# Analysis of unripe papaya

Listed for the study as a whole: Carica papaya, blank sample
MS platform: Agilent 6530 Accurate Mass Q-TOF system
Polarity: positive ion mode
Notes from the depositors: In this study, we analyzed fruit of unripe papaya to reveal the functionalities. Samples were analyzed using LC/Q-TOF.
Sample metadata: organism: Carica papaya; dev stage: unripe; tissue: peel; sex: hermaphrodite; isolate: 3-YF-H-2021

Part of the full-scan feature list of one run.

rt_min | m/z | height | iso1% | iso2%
28.85 | 102.090 | 1.2e3 | - | -
28.85 | 185.099 | 1.1e3 | - | -
28.86 | 185.096 | 1.4e3 | - | -
28.86 | 158.081 | 1.4e3 | - | -
28.88 | 237.110 | 2.1e3 | - | -
28.88 | 149.026 | 1.5e3 | - | -
28.89 | 237.113 | 2.1e3 | - | -
28.91 | 163.131 | 1.9e3 | - | -
28.93 | 924.015 | 2.0e3 | - | -
28.95 | 354.272 | 1.5e3 | - | -
28.95 | 261.222 | 1.2e3 | - | -
28.97 | 131.929 | 1.2e3 | - | -
28.98 | 694.140 | 1.3e3 | - | -
28.98 | 496.340 | 1.2e3 | - | -
28.99 | 185.095 | 1.4e3 | - | -
28.99 | 748.037 | 1.2e3 | - | -
29.00 | 182.970 | 1.3e3 | - | -
29.03 | 158.082 | 1.6e3 | - | -
29.04 | 199.167 | 1.9e3 | - | -
29.07 | 167.069 | 1.7e3 | - | -
29.07 | 182.968 | 1.2e3 | - | -
29.07 | 171.101 | 1.2e3 | - | -
29.08 | 408.308 | 1.2e3 | - | -
29.08 | 185.097 | 1.2e3 | - | -
29.08 | 215.164 | 1.7e3 | - | -
29.09 | 182.971 | 1.2e3 | - | -
29.10 | 215.162 | 2.0e3 | - | -
29.11 | 127.111 | 1.4e3 | - | -
29.13 | 239.129 | 2.9e3 | - | -
29.15 | 185.095 | 1.3e3 | - | -
29.15 | 218.211 | 1.3e3 | - | -
29.15 | 274.274 | 1.2e3 | - | -
29.19 | 163.133 | 1.5e3 | - | -
29.21 | 230.247 | 1.5e3 | - | -
29.23 | 261.108 | 2.7e3 | - | -
29.23 | 158.966 | 2.0e3 | - | -
29.23 | 694.140 | 1.3e3 | - | -
29.26 | 228.196 | 1.8e3 | - | -
29.27 | 59.058 | 1.8e3 | - | -
29.27 | 302.230 | 1.2e3 | - | -
